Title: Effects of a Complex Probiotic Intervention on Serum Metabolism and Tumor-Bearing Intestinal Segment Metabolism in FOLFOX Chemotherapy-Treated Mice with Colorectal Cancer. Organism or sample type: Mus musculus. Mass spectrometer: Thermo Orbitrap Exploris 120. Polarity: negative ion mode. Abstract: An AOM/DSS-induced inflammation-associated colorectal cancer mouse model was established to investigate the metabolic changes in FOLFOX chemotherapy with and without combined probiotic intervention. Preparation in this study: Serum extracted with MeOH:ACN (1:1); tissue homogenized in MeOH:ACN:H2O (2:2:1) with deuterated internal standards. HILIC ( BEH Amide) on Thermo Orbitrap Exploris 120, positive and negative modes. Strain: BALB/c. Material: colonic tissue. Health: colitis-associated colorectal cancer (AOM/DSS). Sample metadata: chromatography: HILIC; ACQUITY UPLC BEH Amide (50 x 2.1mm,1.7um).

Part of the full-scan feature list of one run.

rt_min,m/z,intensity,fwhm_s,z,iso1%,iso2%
0.89,783.575,1.5e7,3,1,52,15
0.89,582.326,1.4e7,3,-,-,-
0.89,583.308,1.1e7,3,1,37,7
0.89,483.271,9.4e6,14,1,24,5
0.89,454.279,8.1e6,3,1,30,5
0.89,487.271,6.8e6,4,1,30,-
0.89,195.065,4.4e6,3,1,13,-
0.89,479.299,3.8e6,3,1,29,-
0.89,476.260,3.0e6,3,1,25,-
0.89,451.305,2.9e6,3,1,32,-
0.89,805.557,2.9e6,3,1,51,-
0.89,541.336,2.6e6,3,1,30,-
0.89,492.235,2.4e6,3,1,26,-
0.89,473.287,2.3e6,3,1,25,-
0.89,427.260,2.3e6,3,1,25,33
0.91,383.242,9.4e6,4,1,23,4
0.91,117.055,3.1e6,7,1,5,-
0.95,165.055,2.3e7,5,1,10,-
0.98,141.016,5.1e6,17,1,5,-
1.05,226.011,3.2e7,6,1,7,29
1.06,94.925,3.4e6,3,-,-,-
1.06,124.991,3.3e6,12,-,-,-
1.07,427.260,2.9e7,5,1,27,31
1.07,185.021,6.9e6,7,1,6,32
1.07,108.901,3.5e6,6,-,-,-
1.07,419.219,2.3e6,5,1,22,31
1.07,110.898,2.3e6,13,-,-,-
1.09,306.057,7.0e6,7,1,11,2
1.10,279.037,1.6e8,10,1,10,32
1.10,243.061,2.9e7,11,-,-,-
1.18,244.065,2.9e6,10,-,-,-
1.19,208.985,3.8e7,11,1,7,31
1.19,300.038,1.5e7,5,1,9,4
1.20,226.995,1.1e8,13,1,7,33
1.20,142.998,1.4e7,7,1,6,1
1.20,122.975,8.4e6,3,-,-,-
1.20,281.053,2.2e6,5,1,10,41
1.21,171.007,7.2e7,6,1,5,31
1.21,129.019,2.7e6,34,1,6,-
1.23,135.030,2.6e8,6,1,5,-
1.23,136.028,3.6e6,6,1,6,-
1.23,369.227,2.2e6,12,1,21,-
1.24,213.016,7.1e6,8,1,7,35
1.25,302.065,1.1e7,5,1,10,32
1.29,166.017,6.8e7,8,1,4,5
1.30,178.017,1.8e7,8,1,5,5
1.31,152.002,7.5e6,3,-,-,-
1.31,196.028,2.8e6,3,1,7,-
1.31,225.007,2.4e6,2,-,-,-
1.31,173.986,2.0e6,3,-,-,-
1.33,237.090,2.0e7,3,1,9,4
1.33,277.155,3.1e6,3,1,16,-
1.33,311.222,2.6e6,4,1,19,-
1.33,389.208,2.3e6,12,-,-,-
1.33,405.203,2.1e6,12,-,-,-
1.34,122.975,8.6e6,5,1,2,5
1.34,92.928,6.1e6,7,-,-,-
1.34,229.047,5.6e6,5,1,7,34
1.34,108.901,4.5e6,5,-,-,-
1.34,94.925,4.3e6,7,-,-,-
1.34,110.898,3.0e6,5,-,-,-
1.35,117.055,4.9e6,3,-,-,-
1.35,306.057,2.1e6,7,1,10,-
1.35,181.036,1.9e6,5,-,-,-
1.36,134.894,6.5e6,16,-,-,-
1.36,236.004,3.2e6,20,1,7,5
1.37,514.282,2.7e7,5,1,29,5
1.37,137.024,8.6e6,3,1,7,-
1.37,136.891,2.1e6,15,-,-,-
1.38,119.946,2.3e6,17,-,-,-
1.39,253.030,2.2e6,34,-,-,-
1.39,512.267,1.9e6,5,1,26,21
1.41,254.014,9.8e6,25,1,7,-
1.41,167.020,3.5e6,5,1,6,-
1.41,209.031,2.5e6,5,1,7,-
1.43,103.039,3.0e6,7,1,4,-
1.45,196.047,3.2e6,4,1,6,-
1.46,245.012,2.2e7,5,1,9,4
1.46,157.036,1.6e7,5,1,4,2
1.46,266.994,2.1e6,5,1,10,4
1.46,116.928,2.1e6,25,-,-,-
1.47,87.008,3.3e6,39,-,-,-
1.47,99.008,2.5e6,21,-,-,-
1.49,103.035,2.3e7,11,-,-,-
1.50,102.038,5.7e6,11,-,-,-
1.50,141.016,4.0e6,9,-,-,-
1.51,146.965,2.9e6,21,-,-,-
1.51,243.170,1.9e6,9,1,13,-
1.56,139.984,1.3e7,5,-,-,-
1.57,102.038,6.2e6,5,-,-,-
1.57,467.300,3.4e6,9,1,30,5
1.57,407.279,2.6e6,9,1,26,4
1.58,98.024,6.5e7,31,1,4,-
1.58,103.035,3.2e7,5,-,-,-
1.59,183.082,2.3e7,5,1,10,1
1.64,141.016,5.0e6,8,1,5,-
1.65,117.055,2.8e6,5,1,6,-
1.67,151.039,5.9e6,5,1,9,-
1.67,107.050,2.1e6,5,1,7,-
1.69,190.054,2.5e7,5,1,8,5
1.69,737.535,5.4e6,6,1,44,39
1.70,298.069,2.0e7,10,1,11,33
1.70,141.016,5.5e6,15,-,-,-
1.70,201.025,2.7e6,28,-,-,-
1.71,764.553,5.8e6,7,1,46,-
1.71,217.002,2.5e6,23,1,7,-
1.72,761.578,2.0e7,5,1,44,9
1.72,244.082,5.7e6,12,1,12,-
1.72,518.360,4.1e6,5,1,28,-
1.72,262.092,4.0e6,12,1,12,-
1.72,759.563,2.1e6,6,1,48,-
1.74,492.344,7.7e6,6,1,27,5
1.74,80.965,2.7e6,4,-,-,-
1.74,566.380,1.9e6,5,1,35,-
1.75,89.024,2.8e6,39,-,-,-
1.76,490.328,6.3e6,6,1,27,-
1.76,564.365,4.8e6,5,1,28,-
1.76,602.344,2.9e6,5,1,33,20
1.76,514.305,2.2e6,4,1,27,36
1.78,325.087,3.0e7,16,1,11,3
1.78,101.024,1.6e7,13,-,-,-
1.78,488.313,5.6e6,5,1,30,-
1.78,229.155,3.3e6,7,1,13,-
1.78,541.324,3.3e6,5,1,25,5
1.78,725.396,2.6e6,5,1,37,-
1.78,943.647,2.1e6,4,1,48,18
1.79,464.312,8.0e7,5,1,26,4
1.79,538.349,2.5e7,5,1,31,5
1.79,105.037,8.5e6,13,1,6,-
1.79,927.616,5.7e6,4,1,48,-
1.79,941.633,3.1e6,4,1,50,-
1.79,654.322,2.8e6,5,1,30,-
1.79,486.297,1.9e6,5,1,27,-
1.80,462.296,1.4e8,5,1,26,-
1.80,885.546,1.2e7,4,1,54,15
1.80,524.276,5.9e6,5,1,19,-
1.80,925.601,5.3e6,4,1,49,-
1.80,883.530,4.1e6,4,1,53,-
1.80,915.618,2.0e6,3,1,54,-
1.81,514.282,5.8e7,3,1,30,5
1.81,450.297,8.2e6,5,1,25,4
1.81,500.276,4.7e6,5,1,27,-
1.81,247.111,3.1e6,5,-,-,-
1.82,460.281,1.8e7,5,1,26,-
1.82,899.586,9.9e6,4,1,49,-
1.82,857.515,5.0e6,4,1,53,19
1.83,614.330,1.2e7,3,1,30,-
1.83,616.345,2.4e6,4,1,30,-
1.83,834.525,2.3e6,5,1,46,-
1.83,499.277,2.1e6,5,-,-,-
1.83,666.315,2.1e6,3,1,38,-
1.85,436.281,2.2e8,5,1,23,4
1.85,873.570,1.4e7,3,1,47,14
1.85,210.016,1.2e7,13,1,5,1
1.85,612.314,4.1e6,3,1,28,-
1.85,628.307,2.8e6,5,1,31,-
1.85,699.381,2.3e6,5,1,36,-
1.86,588.314,6.7e7,3,1,30,6
1.86,214.021,1.1e7,5,1,6,-
1.86,959.643,4.6e6,3,1,52,18
1.86,258.054,2.1e6,6,1,13,-
1.86,100.004,1.9e6,37,-,-,-
1.87,151.025,2.8e8,5,1,5,-
1.87,108.020,4.4e6,5,1,5,-
1.87,422.266,4.1e6,4,1,23,-
1.87,152.023,4.0e6,5,1,5,-
1.87,303.058,2.5e6,4,-,-,-
1.87,434.266,2.5e6,3,1,21,-
1.88,582.375,3.3e7,4,1,32,7
1.88,674.387,9.4e6,3,1,34,7
1.88,177.990,3.3e6,16,-,-,-
1.88,558.331,2.0e6,3,1,26,27
1.89,790.434,4.9e6,3,1,41,-
1.89,580.360,4.6e6,5,1,28,-
1.89,369.226,2.9e6,5,1,25,-
1.89,704.361,2.8e6,4,1,40,-
1.89,408.250,2.7e6,3,1,21,-
1.89,419.105,2.6e6,3,1,20,-
1.89,646.356,2.4e6,3,1,32,-
1.90,89.024,3.9e8,2,1,6,1
1.90,612.386,6.2e6,3,1,40,-
1.91,267.072,1.2e8,5,1,11,1
1.91,535.152,2.1e7,3,1,22,5
1.91,92.034,1.7e7,3,-,-,-
1.91,330.068,5.1e6,5,1,12,-
1.91,803.232,3.2e6,3,1,41,8
1.91,598.147,2.1e6,3,1,29,-
1.92,89.024,7.3e8,4,1,3,1
1.92,357.103,7.3e6,4,1,13,4
1.92,748.387,7.0e6,3,1,37,10
1.92,762.403,6.8e6,4,1,42,12
1.92,201.037,3.6e6,5,1,8,-
1.92,632.340,3.5e6,4,1,32,9
1.92,1030.482,2.3e6,3,1,52,20
1.92,625.183,1.9e6,3,1,30,-
1.93,187.041,5.6e7,6,1,7,1
1.93,480.307,3.9e7,4,1,26,4
1.93,554.344,2.9e7,4,1,27,6
1.93,584.354,2.3e7,3,1,31,6
1.93,186.045,1.3e7,6,1,4,29
1.93,557.318,2.4e6,5,-,-,-
1.95,566.380,2.3e7,3,1,33,11
1.95,596.391,1.8e7,3,1,31,11
1.95,478.292,1.3e7,4,1,25,-
1.95,774.439,4.6e6,3,1,44,19
1.95,265.118,2.6e6,3,1,15,-
1.95,569.355,2.1e6,4,-,-,-
1.96,283.067,3.8e6,4,1,13,-
1.96,215.139,2.2e6,3,1,15,-
1.97,570.375,1.4e7,3,1,28,7
1.97,122.024,5.3e6,3,1,6,-
1.97,564.365,2.7e6,3,1,31,-
1.97,748.424,2.6e6,3,1,36,13
1.98,540.364,3.2e7,3,1,27,6
1.98,452.276,2.3e7,3,1,24,4
1.98,466.329,1.2e7,3,1,24,4
1.98,543.339,3.5e6,4,1,25,-
1.99,464.312,4.5e7,3,1,26,-
1.99,190.050,7.2e6,3,1,10,-
1.99,538.349,3.6e6,3,1,29,-
1.99,732.392,2.5e6,4,1,38,-
2.00,526.349,1.9e6,3,1,24,-
2.01,283.081,2.7e6,3,1,12,-
2.02,438.297,4.2e7,3,1,23,4
2.02,103.035,1.3e7,18,-,-,-
2.02,512.334,2.9e6,3,1,29,-
2.03,467.299,7.0e6,4,1,30,5
2.03,141.016,4.2e6,6,1,5,-
2.03,155.009,2.4e6,3,-,-,-
2.04,407.279,5.2e6,7,1,28,4
2.04,103.039,5.0e6,3,-,-,-
2.07,189.040,6.7e6,3,1,7,-
2.07,201.057,5.0e6,3,1,7,-
2.08,302.054,2.9e6,4,1,8,-
2.15,146.965,4.7e6,32,-,-,-
2.18,89.024,1.8e7,10,-,-,-
2.18,221.092,4.3e6,4,1,12,-
2.19,251.103,2.1e6,4,1,12,-
2.19,243.061,2.1e6,4,1,10,-
2.20,242.077,4.4e6,4,1,10,-
2.20,141.016,2.3e6,3,-,-,-
2.32,341.082,1.4e7,9,1,11,3
2.32,130.050,1.3e7,3,1,5,-
2.32,141.016,5.0e6,7,-,-,-
2.33,568.266,2.8e6,3,1,33,-
2.33,88.040,2.7e6,5,1,3,-
2.34,283.077,1.4e7,5,1,8,2
2.34,256.058,1.9e6,6,1,9,-
2.35,522.282,2.3e6,3,1,27,-
2.36,206.045,3.4e6,5,1,10,-
2.36,619.287,2.7e6,3,1,32,-
2.36,285.093,1.9e6,4,1,9,-
2.40,253.092,2.1e6,4,1,10,-
2.41,524.297,1.1e7,3,1,27,5
2.45,599.318,9.7e6,3,1,29,7
2.46,327.216,2.2e6,6,1,19,-
2.47,164.071,4.1e7,4,1,9,-
2.49,282.083,1.0e7,3,1,11,-
2.49,583.323,2.4e6,3,1,31,-
2.50,571.287,4.4e6,3,1,26,-
2.51,89.024,7.4e6,11,-,-,-
2.51,160.040,4.8e6,7,-,-,-
2.51,105.037,3.1e6,12,-,-,-
2.51,160.061,2.8e6,5,1,6,40
2.51,204.029,2.5e6,6,1,11,-
2.52,130.087,8.3e7,4,1,6,-
2.52,133.106,1.8e7,4,1,6,-
2.52,152.995,1.7e7,5,1,3,-
2.52,210.016,1.1e7,8,1,6,1
2.52,254.014,7.9e6,34,-,-,-
2.52,206.045,5.8e6,3,1,12,-
2.52,187.108,5.4e6,3,1,8,-
2.52,217.118,4.8e6,4,1,10,-
2.52,177.990,3.2e6,11,1,5,-
2.52,159.056,3.0e6,7,-,-,-
2.52,269.040,2.1e6,3,1,9,-
2.52,557.308,2.0e6,3,-,-,-
2.53,203.082,5.5e6,3,1,12,-
2.53,283.263,2.7e6,68,-,-,-
2.54,281.098,1.3e7,3,1,10,2
2.55,218.102,3.7e7,3,1,10,1
2.56,255.232,6.0e6,68,-,-,-
2.58,176.092,1.9e6,3,1,7,-
2.60,141.016,5.6e6,18,-,-,-
2.61,89.024,9.1e6,23,-,-,-
2.61,281.247,6.1e6,118,-,-,-
2.61,279.232,4.4e6,118,1,20,-
2.62,222.134,2.4e7,4,1,10,1
2.62,293.207,4.8e6,3,1,14,-
2.62,310.149,2.0e6,3,1,14,-
2.63,182.031,5.6e6,6,1,5,1
2.63,116.035,2.4e6,3,1,4,-
2.64,229.144,3.3e6,5,1,12,-
2.69,141.016,6.5e6,4,-,-,-
2.70,181.071,6.2e6,3,1,6,1
2.71,325.088,4.5e6,7,1,12,2
2.71,244.066,3.1e6,4,1,7,-
2.71,237.087,2.1e6,3,1,12,-
2.72,254.014,4.5e6,7,1,6,2
2.72,328.106,2.9e6,3,1,14,4
2.72,369.119,2.3e6,3,1,12,-
2.72,290.054,2.1e6,4,1,18,17
2.73,242.051,9.4e6,5,1,7,2
2.73,341.082,3.6e6,7,1,11,3
2.73,179.055,2.8e6,5,1,8,2
2.74,141.016,6.4e6,5,1,5,1
2.75,201.025,7.9e6,15,1,12,14
2.75,217.002,6.5e6,14,-,-,-
2.75,146.965,3.7e6,5,-,-,-
2.75,187.108,2.2e6,3,1,8,-
2.78,271.003,5.4e6,2,-,-,-
2.81,124.007,1.4e8,4,1,2,4
2.81,249.021,3.0e7,4,1,4,9
2.81,499.049,1.4e7,5,1,13,18
2.81,624.063,8.2e6,5,1,16,25
2.81,874.092,8.0e6,3,1,49,34
2.81,749.078,7.6e6,4,1,23,29
2.81,999.106,5.1e6,3,1,54,42
2.81,185.021,4.3e6,3,1,4,-
2.81,1124.120,3.1e6,3,1,70,54
2.81,105.019,2.7e6,6,1,5,-
2.81,936.599,2.7e6,3,1,79,36
2.81,811.585,2.2e6,3,1,81,28
2.81,1061.613,1.9e6,3,1,100,48
2.83,146.045,4.9e6,3,1,5,-
2.85,303.232,4.5e6,117,1,20,2
2.85,242.051,3.2e6,4,1,7,-
2.85,367.104,2.3e6,3,-,-,-
2.86,116.071,2.9e7,2,1,6,-
2.86,128.035,2.6e7,3,1,5,-
2.86,134.049,2.0e6,3,-,-,-
2.88,271.003,5.1e6,5,1,4,9
2.88,301.201,2.4e6,3,1,17,-
2.88,286.977,2.1e6,5,1,5,14
2.90,141.016,4.8e6,3,-,-,-
2.91,208.984,2.8e6,5,1,2,5
2.92,180.066,1.0e7,3,1,10,-
2.92,146.965,4.6e6,5,-,-,-
2.93,217.002,5.1e6,10,1,6,1
2.93,254.014,3.6e6,8,1,7,2
2.96,287.051,6.8e6,3,1,11,3
2.96,202.071,1.9e6,3,1,9,-
2.97,114.056,2.0e7,3,1,6,-
3.00,89.024,5.6e6,21,-,-,-
3.01,588.240,2.8e6,2,-,-,-
3.03,156.990,2.8e8,5,1,4,7
3.03,352.943,4.7e7,3,1,9,22
3.03,450.920,4.6e7,3,1,11,29
3.03,548.896,2.2e7,3,1,14,36
3.03,254.967,1.6e7,4,1,7,15
3.03,646.873,1.0e7,3,1,16,37
3.03,686.808,5.0e6,5,1,28,51
3.03,506.886,4.7e6,5,1,11,38
3.03,744.850,4.1e6,3,1,18,47
3.03,784.785,3.6e6,4,1,39,72
3.03,142.975,2.7e6,5,-,-,-
3.03,882.762,2.3e6,3,1,40,84
3.04,408.910,6.5e6,5,1,9,29
3.04,310.933,3.0e6,5,1,7,21
3.06,253.130,3.7e6,3,-,-,-
3.06,588.832,2.6e6,8,1,13,48
3.07,219.098,2.2e6,3,-,-,-
3.07,335.102,2.0e6,2,-,-,-
3.09,392.879,3.0e6,11,1,8,28
3.09,490.855,2.2e6,11,1,10,38
3.10,294.902,2.6e6,11,1,6,21
3.22,205.082,4.7e6,3,1,7,-
3.25,193.985,5.3e6,3,1,4,-
3.26,172.025,5.4e6,3,1,7,-
3.26,199.035,1.9e6,3,1,8,-
3.27,145.061,2.5e6,5,1,5,-
3.28,108.012,4.5e6,3,-,-,-
3.28,187.097,3.3e6,3,-,-,-
3.29,146.965,5.0e6,3,-,-,-
3.29,175.072,2.0e6,5,-,-,-
3.32,245.042,1.1e7,3,1,7,-
3.32,170.043,8.0e6,3,1,4,-
3.32,416.051,2.9e6,3,-,-,-
3.32,334.048,2.6e6,3,-,-,-
3.32,680.955,1.9e6,11,1,14,-
3.33,141.016,3.8e8,6,1,4,1
3.33,387.024,8.5e7,3,1,11,2
3.33,305.021,8.0e7,3,1,9,2
3.33,223.019,5.1e7,4,1,6,1
3.33,469.027,4.1e7,3,1,13,3
3.33,551.030,1.7e7,3,1,16,4
3.33,345.014,1.0e7,6,1,9,2
3.33,633.033,8.0e6,3,1,18,5
3.33,427.017,7.9e6,6,1,12,3
3.33,574.991,7.5e6,7,1,18,3
3.33,656.994,6.3e6,4,1,14,-
3.33,492.988,6.0e6,10,1,13,3
3.33,509.020,5.5e6,5,1,16,3
3.33,410.986,5.0e6,12,1,9,-
3.33,263.011,3.6e6,7,1,9,-
3.33,738.997,3.5e6,3,1,19,-
3.33,181.009,3.5e6,9,1,5,-
3.33,127.001,2.6e6,6,-,-,-
3.33,715.036,2.6e6,3,1,20,-
3.33,821.000,2.0e6,3,1,18,-
